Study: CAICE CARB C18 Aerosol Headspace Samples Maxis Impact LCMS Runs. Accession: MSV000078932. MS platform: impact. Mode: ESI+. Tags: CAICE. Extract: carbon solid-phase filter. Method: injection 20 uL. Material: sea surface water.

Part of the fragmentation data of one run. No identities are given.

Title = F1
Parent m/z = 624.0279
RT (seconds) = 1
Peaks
(269.939 1) (289.946 1) (311.950 1) (331.955 2) (333.949 1) (351.961 1)
(393.971 5) (413.977 2) (415.972 2) (455.987 4) (457.984 1) (475.992 4)
(477.989 7) (540.006 15) (541.007 3) (558.014 6) (559.017 1) (622.029 100)
(624.031 2)
END

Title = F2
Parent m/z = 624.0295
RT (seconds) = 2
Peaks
(331.956 1) (393.971 3) (395.968 1) (413.977 2) (415.976 2) (455.988 3)
(475.995 3) (477.989 5) (540.005 13) (541.007 1) (558.017 4) (622.029 100)
(624.035 2)
END

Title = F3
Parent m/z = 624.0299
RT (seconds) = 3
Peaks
(331.955 2) (393.970 2) (413.976 2) (415.970 2) (455.987 2) (475.993 3)
(477.988 4) (540.004 11) (541.008 2) (558.013 4) (622.029 100) (624.031 2)
END

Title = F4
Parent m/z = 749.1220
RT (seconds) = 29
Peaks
(99.074 4) (126.095 3) (126.882 4) (128.106 100) (128.926 3) (129.110 11)
(130.107 5) (130.123 4) (130.155 4) (330.839 3) (360.939 3) (393.970 4)
(404.851 4) (427.016 3) (462.743 3) (505.058 4) (507.048 4) (518.893 3)
(529.565 3) (540.002 4) (542.798 3) (556.058 4) (571.906 3) (611.702 3)
(619.409 3) (621.757 3) (622.025 42) (622.106 3) (622.162 3) (622.908 3)
(623.018 12) (623.053 7) (624.005 4) (624.042 4) (635.692 3) (644.062 3)
END

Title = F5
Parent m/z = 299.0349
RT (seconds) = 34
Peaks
(78.087 5) (92.052 4) (114.906 5) (122.071 5) (123.083 6) (137.094 5)
(153.052 4) (158.971 5) (162.097 4) (179.126 4) (180.987 10) (182.983 8)
(192.062 4) (194.850 6) (198.994 99) (199.997 10) (200.992 48) (201.128 6)
(208.989 100) (209.990 4) (210.986 22) (211.985 4) (225.001 5) (227.964 5)
(265.147 5) (297.118 6) (299.037 16)
END

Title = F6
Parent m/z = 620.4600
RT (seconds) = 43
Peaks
(125.991 4) (168.001 4) (245.936 3) (267.940 5) (269.936 11) (287.952 4)
(289.944 8) (290.928 4) (291.940 4) (311.946 5) (329.960 4) (331.954 19)
(333.949 5) (349.964 3) (351.961 9) (352.947 4) (353.957 8) (371.963 5)
(373.963 6) (391.972 4) (393.970 21) (395.968 5) (411.976 5) (413.976 14)
(415.971 12) (416.960 4) (455.987 23) (457.984 9) (475.992 25) (477.990 43)
(478.985 7) (494.002 3) (540.004 100) (541.006 12) (558.016 38) (559.017 6)
END

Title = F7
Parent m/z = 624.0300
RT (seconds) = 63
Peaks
(331.956 2) (353.957 1) (393.970 3) (413.976 3) (415.971 2) (455.988 3)
(475.992 3) (477.989 5) (540.005 14) (541.005 2) (558.016 4) (559.017 1)
(622.029 100) (624.029 3)
END

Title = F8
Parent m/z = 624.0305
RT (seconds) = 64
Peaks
(269.939 1) (331.953 1) (351.959 1) (393.972 3) (413.976 2) (415.974 2)
(455.986 2) (457.983 1) (475.994 3) (477.990 5) (540.005 11) (541.009 1)
(558.015 3) (622.029 100) (624.031 2)
END

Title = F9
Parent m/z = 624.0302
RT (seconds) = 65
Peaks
(331.955 1) (351.961 1) (393.971 2) (413.974 1) (415.971 1) (455.987 2)
(475.993 2) (477.990 5) (540.006 10) (541.009 2) (558.015 3) (622.028 100)
(624.030 3)
END

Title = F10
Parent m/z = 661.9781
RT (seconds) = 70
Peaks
(125.994 10) (161.020 9) (167.996 8) (172.988 8) (221.075 8) (287.969 11)
(289.080 8) (328.896 5) (331.915 5) (333.028 10) (334.074 8) (363.904 9)
(393.967 5) (402.961 6) (414.960 5) (422.876 6) (437.858 6) (486.810 10)
(496.003 8) (498.848 7) (501.899 6) (506.785 5) (523.779 6) (528.824 8)
(540.028 9) (552.889 5) (558.035 23) (585.939 10) (592.901 6) (602.019 7)
(614.716 7) (621.282 7) (622.028 100) (625.855 8) (626.701 4) (636.486 4)
END

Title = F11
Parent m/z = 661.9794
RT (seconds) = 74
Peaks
(190.000 8) (227.961 6) (240.914 5) (254.934 5) (374.914 5) (393.970 7)
(414.033 8) (450.920 8) (454.885 6) (455.997 5) (473.910 8) (475.990 8)
(476.875 5) (478.014 10) (491.873 5) (512.922 5) (517.933 6) (540.013 13)
(558.026 12) (558.758 8) (567.890 7) (584.746 6) (620.979 7) (621.123 6)
(622.025 100) (623.022 7) (625.661 6) (647.848 6)
END

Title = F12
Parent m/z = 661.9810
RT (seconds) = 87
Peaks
(201.015 12) (311.948 6) (316.962 8) (330.008 6) (353.947 4) (368.859 8)
(375.962 6) (393.974 8) (403.272 6) (408.014 5) (426.872 9) (465.948 6)
(475.981 4) (487.828 8) (487.890 7) (502.808 6) (509.936 6) (524.872 11)
(539.994 9) (540.031 9) (552.528 7) (559.774 8) (566.304 9) (586.040 4)
(600.751 6) (615.964 5) (618.791 8) (621.901 4) (622.026 100) (623.156 5)
END

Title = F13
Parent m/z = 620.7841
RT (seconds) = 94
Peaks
(125.990 5) (247.932 4) (248.984 4) (267.937 4) (269.939 3) (287.949 5)
(289.944 6) (290.931 7) (291.939 6) (292.920 4) (309.955 5) (331.953 16)
(349.966 4) (351.960 11) (353.951 4) (371.965 5) (373.962 8) (393.970 20)
(395.964 4) (413.977 19) (414.968 4) (415.975 14) (416.957 4) (455.986 23)
(456.982 4) (457.982 5) (475.991 18) (476.993 5) (477.987 38) (478.985 7)
(494.010 4) (540.005 100) (541.008 9) (542.009 3) (558.013 26) (559.017 4)
END

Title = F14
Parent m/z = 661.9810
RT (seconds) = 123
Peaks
(256.887 8) (290.929 9) (294.887 12) (294.942 5) (319.082 9) (340.916 9)
(356.969 5) (393.947 6) (415.961 9) (416.002 10) (416.955 7) (424.194 7)
(424.956 8) (431.833 7) (439.903 6) (461.042 7) (461.465 6) (472.872 8)
(475.999 6) (477.988 9) (490.877 7) (493.820 8) (497.153 5) (512.877 5)
(539.998 19) (552.739 6) (557.898 8) (561.747 8) (563.799 7) (587.075 6)
(618.830 10) (622.027 100) (623.022 5) (623.082 7) (631.094 5) (643.674 8)
END

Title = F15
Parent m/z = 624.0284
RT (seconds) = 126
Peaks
(289.944 1) (331.954 1) (393.972 3) (413.974 2) (415.971 2) (455.988 3)
(475.992 2) (477.990 4) (540.005 12) (541.006 2) (558.015 3) (622.029 100)
(624.029 3)
END

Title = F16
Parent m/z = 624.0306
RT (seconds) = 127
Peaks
(125.991 1) (269.936 1) (289.943 2) (291.939 1) (331.955 2) (349.968 1)
(351.958 2) (393.972 4) (413.976 3) (415.974 2) (455.986 3) (457.984 1)
(475.993 4) (477.988 7) (540.005 14) (541.008 2) (558.015 6) (559.017 1)
(622.029 100) (624.032 2)
END

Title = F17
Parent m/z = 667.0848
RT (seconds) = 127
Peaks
(132.983 2) (133.978 2) (247.937 2) (268.916 2) (290.000 2) (293.339 2)
(331.943 2) (352.919 2) (353.954 2) (375.950 3) (393.954 2) (393.994 2)
(396.936 4) (413.984 2) (414.980 4) (415.795 3) (415.971 2) (416.379 2)
(418.422 2) (427.916 2) (476.007 3) (477.978 5) (525.099 2) (540.008 11)
(540.052 6) (541.016 2) (550.758 2) (558.022 6) (559.004 3) (621.494 2)
(621.688 3) (621.879 2) (622.026 100) (623.030 20) (624.026 7) (625.034 2)
END

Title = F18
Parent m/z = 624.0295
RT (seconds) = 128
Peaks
(289.942 1) (331.953 1) (393.971 2) (413.977 2) (415.974 2) (455.989 3)
(475.994 3) (477.990 5) (540.006 12) (541.006 1) (558.017 4) (622.029 100)
(624.030 3)
END

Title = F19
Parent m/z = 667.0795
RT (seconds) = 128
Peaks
(104.998 2) (191.982 3) (287.942 2) (328.121 2) (353.970 2) (354.924 2)
(355.929 2) (381.298 2) (411.936 2) (413.963 4) (415.957 2) (431.920 2)
(434.983 2) (455.985 3) (457.977 2) (459.928 2) (471.135 2) (479.990 2)
(498.577 2) (507.326 2) (530.242 2) (540.002 11) (542.015 2) (558.358 2)
(560.023 2) (585.770 2) (620.513 2) (621.836 2) (622.029 100) (622.132 3)
(623.027 17) (623.593 2) (624.447 2) (625.035 2) (626.656 2) (641.633 2)
END

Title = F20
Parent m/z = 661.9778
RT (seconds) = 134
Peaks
(119.081 10) (187.220 8) (248.987 8) (264.971 9) (290.936 10) (309.949 8)
(345.883 12) (351.967 7) (368.825 7) (373.964 10) (377.081 12) (403.033 8)
(425.874 7) (433.790 10) (455.992 8) (474.954 9) (475.979 11) (476.012 8)
(477.988 10) (498.972 9) (512.850 7) (514.085 7) (523.883 13) (530.810 7)
(533.825 11) (536.000 7) (537.811 7) (539.997 9) (540.014 10) (541.141 8)
(553.838 13) (555.777 7) (558.011 19) (575.092 9) (599.718 8) (622.029 100)
END

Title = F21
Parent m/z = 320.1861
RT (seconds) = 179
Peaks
(70.961 7) (88.961 6) (104.994 6) (111.086 10) (122.074 6) (131.057 7)
(132.077 8) (132.970 6) (133.071 8) (140.072 9) (143.982 8) (145.101 6)
(147.110 8) (168.192 8) (174.115 8) (187.079 7) (189.100 9) (199.103 8)
(205.192 8) (209.105 7) (210.118 9) (212.100 11) (235.100 9) (247.098 11)
(247.240 7) (248.108 25) (262.121 7) (265.172 7) (271.164 9) (274.138 23)
(275.134 7) (288.178 8) (291.162 100) (292.166 44) (292.213 8) (303.162 15)
END

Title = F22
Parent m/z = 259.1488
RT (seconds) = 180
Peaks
(52.045 4) (98.978 3) (118.929 3) (119.072 3) (123.838 4) (124.002 4)
(131.062 4) (132.069 16) (133.059 3) (133.080 8) (145.076 18) (146.085 7)
(147.091 3) (153.991 3) (159.088 4) (160.983 3) (172.093 6) (173.108 3)
(185.085 3) (199.122 6) (201.131 3) (209.016 3) (213.156 4) (215.155 37)
(216.157 7) (225.150 3) (229.136 3) (229.166 3) (241.134 3) (241.733 4)
(242.987 3) (243.151 100) (244.152 9) (244.186 3) (245.152 4) (246.858 3)
END

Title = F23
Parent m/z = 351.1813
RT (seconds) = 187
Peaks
(107.056 17) (132.061 11) (135.002 10) (147.103 10) (190.159 11) (199.114 9)
(211.097 10) (213.113 9) (215.116 31) (215.149 11) (221.099 11) (230.137 10)
(231.061 10) (237.110 11) (238.127 10) (240.168 9) (243.179 14) (251.996 9)
(265.130 12) (266.148 9) (267.133 10) (281.163 10) (283.144 10) (290.889 15)
(293.162 10) (300.104 10) (303.148 11) (304.175 12) (305.183 17) (307.165 10)
(323.184 17) (324.186 10) (333.168 21) (334.182 15) (334.303 13) (351.182 100)
END

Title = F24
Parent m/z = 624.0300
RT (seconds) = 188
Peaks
(331.954 2) (351.962 1) (393.972 2) (413.978 2) (415.973 2) (455.988 2)
(475.995 2) (477.988 4) (540.005 11) (541.005 2) (558.016 4) (622.029 100)
(624.029 2)
END

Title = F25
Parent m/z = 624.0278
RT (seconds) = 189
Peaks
(269.942 1) (331.956 1) (333.953 1) (351.960 1) (373.967 1) (393.970 2)
(413.976 3) (415.973 2) (455.987 2) (457.983 1) (475.993 2) (477.988 4)
(540.006 13) (541.007 2) (558.016 4) (622.029 100) (624.032 2)
END

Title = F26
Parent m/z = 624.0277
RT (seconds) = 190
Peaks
(289.946 1) (331.954 1) (351.957 1) (393.971 3) (413.975 2) (415.973 2)
(455.988 2) (457.984 1) (475.992 2) (477.990 5) (540.006 10) (541.006 1)
(558.017 3) (622.029 100) (624.033 2)
END

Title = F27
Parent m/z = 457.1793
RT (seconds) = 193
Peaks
(164.920 11) (169.080 9) (179.102 10) (197.046 11) (226.115 7) (239.088 7)
(245.969 8) (250.946 8) (257.117 10) (259.024 10) (269.128 10) (281.974 11)
(284.944 10) (284.967 13) (289.919 8) (290.963 14) (296.707 7) (307.204 10)
(319.154 8) (326.083 8) (332.897 8) (347.234 9) (353.899 8) (363.885 11)
(369.203 9) (372.850 8) (388.163 11) (390.100 10) (421.188 8) (422.165 7)
(422.214 8) (424.210 10) (437.201 9) (437.513 12) (439.220 8) (457.180 100)
END

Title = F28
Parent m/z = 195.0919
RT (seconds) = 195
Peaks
(58.024 10) (84.950 5) (92.048 10) (99.981 7) (118.942 10) (119.074 10)
(126.019 9) (140.105 9) (150.963 6) (151.093 7) (176.141 9) (195.092 100)
END

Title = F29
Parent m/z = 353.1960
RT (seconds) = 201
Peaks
(58.032 7) (67.053 10) (97.123 6) (99.047 8) (107.088 9) (125.097 14)
(126.099 7) (133.071 11) (143.108 17) (144.113 7) (145.077 9) (155.988 7)
(160.116 8) (195.074 7) (211.099 100) (211.270 9) (212.100 14) (229.935 8)
(235.095 8) (236.107 7) (237.115 8) (237.179 8) (237.207 6) (240.933 7)
(248.106 6) (266.180 9) (267.893 9) (274.135 7) (295.089 7) (303.164 6)
(314.041 8) (325.121 7) (329.203 8) (335.223 6) (351.095 7) (351.244 9)
END

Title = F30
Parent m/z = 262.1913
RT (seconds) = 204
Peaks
(103.975 1) (107.086 1) (108.901 1) (119.057 2) (131.062 14) (132.069 29)
(133.076 28) (133.107 2) (134.078 2) (145.075 17) (146.083 5) (147.099 1)
(158.083 2) (159.093 5) (171.090 5) (172.099 2) (173.107 3) (174.109 1)
(187.123 2) (195.783 1) (200.134 1) (201.137 2) (206.188 1) (211.793 1)
(214.153 1) (215.085 1) (215.155 42) (216.158 12) (217.166 2) (225.143 1)
(227.154 2) (243.151 100) (243.241 1) (244.096 1) (244.153 25) (244.288 2)
END

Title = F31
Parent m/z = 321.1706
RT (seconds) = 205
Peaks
(107.060 18) (112.006 11) (121.077 15) (131.054 15) (139.001 9) (158.082 10)
(171.095 10) (175.119 10) (180.141 9) (185.105 11) (187.122 25) (190.126 11)
(191.021 10) (198.991 12) (200.118 22) (201.119 11) (205.127 10) (209.168 11)
(235.092 10) (236.105 37) (238.131 15) (246.184 9) (248.098 10) (250.121 9)
(260.880 10) (264.102 9) (273.155 9) (276.167 10) (279.897 10) (291.152 19)
(293.181 36) (294.172 17) (303.164 32) (303.222 11) (304.170 11) (321.174 100)
END

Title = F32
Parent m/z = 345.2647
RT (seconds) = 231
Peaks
(70.961 6) (104.105 5) (128.865 7) (132.070 18) (133.074 6) (135.118 5)
(136.878 6) (199.128 5) (201.140 5) (212.126 5) (212.900 7) (219.105 5)
(228.902 7) (236.112 6) (257.206 7) (260.951 5) (265.027 5) (271.220 16)
(272.224 5) (272.269 5) (272.334 5) (282.158 5) (297.162 6) (298.219 5)
(299.213 100) (300.011 6) (300.212 23) (302.191 5) (311.213 9) (316.239 62)
(317.241 5) (318.232 8) (328.244 10) (329.192 7) (330.232 5) (345.262 32)
END

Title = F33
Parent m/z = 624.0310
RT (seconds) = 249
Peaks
(331.955 1) (351.962 1) (393.972 4) (413.977 2) (415.973 2) (455.984 3)
(457.984 1) (475.993 3) (477.988 4) (540.005 13) (541.006 2) (558.016 4)
(622.029 100) (624.032 2)
END

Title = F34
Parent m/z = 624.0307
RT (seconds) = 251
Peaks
(331.956 1) (351.959 1) (393.972 2) (413.974 2) (415.973 3) (455.990 2)
(475.992 2) (477.989 5) (478.987 1) (540.005 10) (541.010 2) (558.016 4)
(622.029 100) (624.036 3)
END

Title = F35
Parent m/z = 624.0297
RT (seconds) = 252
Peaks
(331.950 1) (351.960 1) (393.971 3) (413.976 1) (415.973 1) (455.988 2)
(475.992 3) (477.991 4) (540.007 10) (558.015 3) (622.029 100) (624.033 2)
END

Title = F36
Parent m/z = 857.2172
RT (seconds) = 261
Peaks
(203.144 1) (219.176 100) (220.180 21) (221.180 3) (540.005 1) (622.028 20)
(623.030 2) (624.036 1)
END

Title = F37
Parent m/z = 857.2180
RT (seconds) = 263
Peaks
(118.927 1) (154.076 1) (203.145 2) (211.819 1) (219.136 2) (219.175 100)
(220.179 16) (622.028 23) (623.028 6) (624.016 1)
END

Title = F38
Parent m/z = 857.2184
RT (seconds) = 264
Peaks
(55.046 3) (63.027 4) (105.067 3) (154.865 3) (155.086 4) (172.981 3)
(203.137 3) (204.146 4) (219.176 100) (220.179 16) (220.213 3) (221.182 3)
(221.969 3) (227.130 3) (261.057 3) (304.099 3) (361.174 3) (376.163 3)
(381.679 3) (435.042 3) (451.004 3) (454.995 3) (475.977 3) (486.902 3)
(581.270 3) (609.002 4) (621.946 5) (622.023 20) (623.030 4) (624.102 3)
(644.004 3) (695.926 3) (735.761 3) (736.112 3) (746.996 3) (781.083 3)
END

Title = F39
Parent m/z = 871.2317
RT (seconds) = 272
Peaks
(103.067 1) (134.059 2) (144.941 1) (146.104 1) (148.167 1) (158.124 2)
(161.099 1) (168.006 1) (168.806 1) (180.152 1) (201.199 1) (202.139 1)
(203.941 1) (211.146 1) (217.157 2) (227.064 1) (233.191 100) (234.195 24)
(235.199 2) (269.011 1) (318.919 1) (319.079 1) (397.167 1) (422.725 1)
(443.000 1) (529.818 1) (541.151 1) (570.714 1) (595.941 1) (622.023 11)
(623.041 1) (650.073 1) (684.101 1) (685.589 1) (731.829 1) (735.875 1)
END

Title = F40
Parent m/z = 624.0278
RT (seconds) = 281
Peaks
(269.937 1) (289.945 1) (331.954 1) (393.972 1) (413.979 2) (415.974 1)
(455.988 3) (475.992 3) (477.990 5) (478.991 1) (540.006 12) (541.010 1)
(558.014 4) (622.029 100) (624.030 2)
END
